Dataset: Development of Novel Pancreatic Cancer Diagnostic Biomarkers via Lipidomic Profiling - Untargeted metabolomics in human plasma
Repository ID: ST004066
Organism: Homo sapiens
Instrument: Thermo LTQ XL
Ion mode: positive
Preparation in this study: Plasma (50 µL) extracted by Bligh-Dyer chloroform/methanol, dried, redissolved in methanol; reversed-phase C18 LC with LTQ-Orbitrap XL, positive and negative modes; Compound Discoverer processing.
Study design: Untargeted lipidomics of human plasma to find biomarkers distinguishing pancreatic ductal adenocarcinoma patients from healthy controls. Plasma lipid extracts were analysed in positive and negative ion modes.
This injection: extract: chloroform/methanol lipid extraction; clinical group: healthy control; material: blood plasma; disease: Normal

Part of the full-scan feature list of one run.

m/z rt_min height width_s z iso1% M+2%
100.998 13.19 2.7e5 3 - - -
158.963 13.24 2.6e5 4 - - -
135.101 13.33 3.6e5 62 - - -
391.282 13.34 3.4e5 44 - - -
533.524 13.39 2.0e6 15 1 33 -
369.350 13.40 3.5e5 4 - - -
100.998 13.50 3.3e5 5 - - -
369.350 13.57 3.7e5 6 - - -
135.101 13.64 3.0e5 8 - - -
205.085 14.05 3.9e5 132 - - -
122.125 14.05 3.9e5 20 - - -
157.061 14.05 3.8e5 38 - - -
438.501 14.17 6.2e5 27 - - -
122.125 14.30 3.5e5 5 - - -
157.061 14.37 3.7e5 9 - - -
157.067 14.43 4.0e5 19 - - -
157.061 14.72 3.8e5 7 - - -
205.085 14.72 3.8e5 74 - - -
391.282 14.73 4.1e5 110 - - -
157.067 14.76 4.1e5 6 - - -
157.061 14.88 4.1e5 10 - - -
301.140 14.99 4.2e6 167 1 17 -
413.264 14.99 5.0e5 116 - - -
309.202 14.99 4.8e5 199 - - -
100.998 15.04 3.9e5 216 - - -
185.092 15.23 1.4e6 485 - - -
143.045 15.23 9.9e5 484 - - -
226.950 15.23 7.4e5 130 - - -
115.014 15.23 5.6e5 480 - - -
158.963 15.23 5.2e5 130 - - -
157.067 15.23 4.5e5 30 - - -
90.976 15.23 4.2e5 39 - - -
90.976 15.32 3.2e5 5 - - -
671.571 15.45 4.4e5 61 - - -
369.350 15.60 1.0e6 49 - - -
122.125 15.76 3.2e5 17 - - -
205.085 15.76 2.7e5 7 - - -
122.125 15.89 3.3e5 6 - - -
391.282 15.89 3.0e5 4 - - -
561.555 15.92 3.9e5 11 - - -
157.066 15.93 4.0e5 33 - - -
309.202 16.17 4.6e5 81 - - -
157.061 16.22 3.4e5 3 - - -
90.976 16.24 4.1e5 8 - - -
122.125 16.24 3.4e5 11 - - -
149.022 16.36 5.1e5 480 - - -
157.067 16.49 3.9e5 5 - - -
279.158 16.69 2.1e6 488 - - -
209.051 16.69 8.9e5 488 - - -
413.264 16.69 4.7e5 68 - - -
391.282 16.69 4.4e5 67 - - -
205.085 16.69 3.9e5 70 - - -
157.061 16.80 3.7e5 13 - - -
157.061 17.00 3.5e5 11 - - -
466.532 17.26 2.4e6 19 1 32 -
195.035 17.31 4.8e5 12 - - -
316.308 17.42 4.1e5 8 - - -
135.101 17.45 4.4e5 24 - - -
226.950 17.53 4.5e6 12 - - -
158.963 17.53 3.7e6 11 - - -
90.976 17.53 3.4e6 11 - - -
294.937 17.53 9.3e5 11 - - -
362.924 17.53 7.3e5 10 - - -
83.046 17.55 4.3e6 12 - - -
157.082 17.55 1.3e6 103 - - -
152.946 17.62 9.1e5 3 - - -
220.933 17.62 8.5e5 3 - - -
104.114 17.67 7.3e5 21 - - -
189.096 17.72 1.8e7 8 1 10 14
205.074 17.72 1.6e7 10 1 7 -
145.016 17.72 1.4e7 9 - - -
161.065 17.72 4.4e6 7 - - -
129.039 17.72 4.3e6 7 - - -
191.022 17.72 3.0e6 9 - - -
177.043 17.72 1.7e6 9 - - -
274.974 17.72 1.4e6 7 - - -
258.996 17.72 1.3e6 4 - - -
152.946 17.84 4.2e5 10 - - -
121.122 17.95 3.0e7 27 - - -
149.116 17.96 3.2e5 5 - - -
149.116 18.08 3.7e5 2 - - -
199.168 18.08 3.7e5 14 - - -
185.116 18.09 3.4e5 9 - - -
195.035 18.16 3.5e5 5 - - -
62.068 18.22 4.5e5 3 - - -
121.121 18.23 3.3e7 20 - - -
185.116 18.25 3.2e5 6 - - -
62.067 18.39 3.3e5 3 - - -
185.116 18.44 3.2e5 8 - - -
199.168 18.54 3.8e5 6 - - -
316.308 18.58 7.3e5 34 - - -
62.067 18.59 3.5e5 11 - - -
195.035 18.66 3.7e5 5 - - -
185.116 18.66 3.4e5 7 - - -
121.121 18.67 3.0e7 34 - - -
199.168 18.69 3.7e5 24 - - -
149.116 18.73 4.1e5 47 - - -
149.116 19.02 3.8e5 12 - - -
62.067 19.02 3.7e5 3 - - -
199.168 19.18 3.7e5 12 - - -
62.067 19.18 3.3e5 9 - - -
199.168 19.36 4.0e5 7 - - -
185.116 19.37 3.6e5 20 - - -
121.122 19.41 3.3e7 43 - - -
62.068 19.43 3.7e5 14 - - -
191.022 19.44 3.7e5 2 - - -
185.116 19.48 3.7e5 6 - - -
191.022 19.57 4.3e5 23 - - -
185.116 19.60 3.6e5 4 - - -
199.168 19.65 3.8e5 8 - - -
149.023 19.72 4.1e5 4 - - -
185.116 19.78 3.7e5 3 - - -
199.168 19.80 4.5e5 5 - - -
185.116 19.88 3.9e5 5 - - -
